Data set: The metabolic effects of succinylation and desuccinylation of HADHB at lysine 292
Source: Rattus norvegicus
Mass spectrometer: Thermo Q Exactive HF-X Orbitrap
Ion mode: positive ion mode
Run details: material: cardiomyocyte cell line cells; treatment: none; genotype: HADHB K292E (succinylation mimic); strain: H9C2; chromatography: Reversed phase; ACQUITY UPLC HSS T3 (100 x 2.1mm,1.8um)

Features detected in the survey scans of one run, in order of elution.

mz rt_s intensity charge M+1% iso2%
475.3234 405 3.6e6 - - -
656.5272 405 3.0e6 - - -
85.0290 405 2.0e6 - - -
81.3960 405 2.0e6 - - -
255.2323 406 4.8e6 - - -
131.6337 406 1.8e6 - - -
927.8752 407 3.6e6 - - -
547.5034 407 2.9e6 - - -
175.8894 407 1.5e6 - - -
163.0751 408 7.6e6 - - -
205.1225 408 4.7e6 - - -
135.0802 408 4.2e6 - - -
795.6109 408 3.3e6 - - -
546.3567 408 7.9e6 1 44 -
504.3066 408 6.7e6 - - -
898.6968 408 6.5e6 - - -
95.0860 408 1.3e6 - - -
518.3243 409 6.2e6 - - -
219.1746 409 5.2e6 - - -
149.0963 409 3.8e6 - - -
124.0818 409 3.0e6 - - -
495.3273 409 2.0e6 - - -
723.5092 409 1.9e6 - - -
122.0968 409 1.8e6 - - -
794.6113 410 7.8e6 - - -
706.5971 410 7.4e6 1 27 -
339.2888 410 5.4e6 - - -
763.5941 410 3.2e6 - - -
81.5048 410 1.7e6 - - -
190.1415 410 1.6e6 - - -
101.0713 410 1.3e6 - - -
130.0652 410 1.3e6 - - -
296.1855 411 7.3e6 - - -
332.3319 411 4.1e6 - - -
742.5759 411 3.1e6 - - -
252.0516 411 2.8e6 - - -
297.2421 411 1.7e6 - - -
740.5165 411 1.6e6 - - -
78.2851 411 1.3e6 - - -
352.3062 411 7.8e6 - - -
